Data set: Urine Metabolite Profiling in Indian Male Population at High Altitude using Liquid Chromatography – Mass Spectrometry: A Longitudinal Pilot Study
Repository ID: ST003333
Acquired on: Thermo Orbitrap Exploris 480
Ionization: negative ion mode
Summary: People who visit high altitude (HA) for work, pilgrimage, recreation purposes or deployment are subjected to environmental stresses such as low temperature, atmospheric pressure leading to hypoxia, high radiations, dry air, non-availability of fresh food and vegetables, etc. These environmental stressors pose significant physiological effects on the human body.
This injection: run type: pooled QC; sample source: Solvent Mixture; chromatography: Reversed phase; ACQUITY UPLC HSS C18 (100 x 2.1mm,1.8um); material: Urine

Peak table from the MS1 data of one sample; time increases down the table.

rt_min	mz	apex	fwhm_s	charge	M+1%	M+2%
5.13	252.0868	1.6e6	4	-	-	-
5.15	658.2153	8.4e6	5	1	32	-
5.15	534.1267	4.0e6	5	-	-	-
5.15	361.1127	3.3e6	6	-	-	-
5.15	169.0500	3.0e6	5	-	-	-
5.15	228.0870	2.8e6	5	-	-	-
5.15	201.0762	2.6e6	6	-	-	-
5.15	630.1840	2.4e6	5	-	-	-
5.15	612.1369	2.4e6	11	-	-	-
5.15	201.1126	2.2e6	15	-	-	-
5.15	160.8414	1.7e6	5	-	-	-
5.15	345.1177	1.7e6	8	-	-	-
5.15	319.0482	1.6e6	4	-	-	-
5.17	199.8043	1.3e7	5	-	-	-
5.17	445.2063	9.8e6	5	1	19	-
5.17	159.0654	6.5e6	4	-	-	-
5.17	515.0418	5.5e6	4	-	-	-
5.17	616.1686	5.5e6	10	-	-	-
5.17	340.0660	5.0e6	5	-	-	-
5.17	347.1333	4.1e6	5	-	-	-
5.17	289.0013	3.7e6	5	-	-	-
5.17	227.0012	2.9e6	4	-	-	-
5.17	391.1231	2.6e6	12	-	-	-
5.17	201.8012	2.3e6	5	-	-	-
5.17	373.1490	2.2e6	4	-	-	-
5.17	560.1422	2.1e6	7	-	-	-
5.17	564.2099	1.9e6	4	-	-	-
5.17	604.1323	1.8e6	8	-	-	-
5.18	239.0552	1.3e7	5	-	-	-
5.18	300.0173	1.3e7	6	-	-	-
5.18	321.1180	9.8e6	7	1	18	-
5.18	259.1178	8.5e6	6	-	-	-
5.18	222.0764	4.7e6	5	-	-	-
5.18	242.0120	2.6e6	8	-	-	-
5.18	264.0977	2.3e6	9	-	-	-
5.18	167.0378	2.1e6	12	-	-	-
5.20	369.0270	8.3e6	6	-	-	-
5.20	231.0324	7.7e6	5	-	-	-
5.20	569.1426	5.5e6	4	-	-	-
5.20	498.0933	4.1e6	11	-	-	-
5.20	564.1279	3.8e6	4	-	-	-
5.20	584.1060	3.7e6	6	-	-	-
5.20	667.2700	3.6e6	6	-	-	-
5.20	567.2541	2.1e6	9	-	-	-
5.20	439.1343	2.0e6	8	-	-	-
5.20	261.1335	2.0e6	3	-	-	-
5.20	611.2439	1.9e6	4	-	-	-
5.20	366.0816	1.8e6	10	-	-	-
5.22	625.2595	5.8e6	7	1	35	-
5.22	605.1970	5.4e6	6	-	-	-
5.22	246.0972	3.7e6	5	-	-	-
5.22	467.1115	2.4e6	6	-	-	-
5.22	327.0709	2.2e6	5	-	-	-
5.22	461.1648	2.1e6	28	-	-	-
5.22	339.0707	1.9e6	5	-	-	-
5.24	223.0603	1.3e7	6	1	17	-
5.24	567.1267	8.3e6	5	-	-	-
5.24	226.3900	7.6e6	4	-	-	-
5.24	313.1031	6.9e6	5	-	-	-
5.24	245.0116	6.2e6	6	-	-	-
5.24	509.1217	3.8e6	4	-	-	-
5.24	609.2642	3.3e6	9	-	-	-
5.24	135.0448	3.0e6	4	-	-	-
5.24	279.0977	2.5e6	6	-	-	-
5.24	577.2129	2.4e6	4	-	-	-
5.24	543.2076	2.2e6	5	-	-	-
5.25	264.1002	1.3e7	6	-	-	-
5.25	549.1946	1.1e7	7	1	25	-
5.25	245.0922	9.1e6	7	-	-	-
5.25	127.0510	8.3e6	6	-	-	-
5.25	217.0167	2.1e6	8	-	-	-
5.27	165.0187	1.1e7	6	-	-	-
5.27	623.2432	6.6e6	7	1	27	-
5.27	226.3879	5.3e6	7	-	-	-
5.27	571.2311	4.8e6	6	-	-	-
5.27	121.0292	4.5e6	6	-	-	-
5.27	299.0792	3.7e6	7	-	-	-
5.27	230.1025	3.3e6	6	-	-	-
5.27	361.0699	2.7e6	6	-	-	-
5.27	262.0100	2.3e6	7	-	-	-
5.27	627.2747	2.0e6	7	-	-	-
5.29	307.1210	5.4e6	6	-	-	-
5.29	317.0325	4.8e6	6	-	-	-
5.29	621.2275	4.7e6	4	1	43	-
5.29	291.0169	4.7e6	6	-	-	-
5.29	665.2539	4.1e6	6	-	-	-
5.29	263.1172	3.9e6	6	-	-	-
5.29	306.1005	2.2e6	8	-	-	-
5.29	272.0222	1.9e6	4	-	-	-
5.29	258.0974	1.8e6	8	-	-	-
5.29	327.0646	1.6e6	7	-	-	-
5.30	259.0272	9.8e6	6	1	13	-
5.30	332.0798	7.9e6	4	-	-	-
5.30	609.2281	5.3e6	6	1	30	-
5.30	628.1317	4.9e6	3	-	-	-
5.30	357.0813	4.6e6	7	-	-	-
5.30	585.2276	3.0e6	5	-	-	-
5.30	278.0660	3.0e6	4	-	-	-
5.30	443.0637	2.8e6	4	-	-	-
5.30	115.0762	2.2e6	12	-	-	-
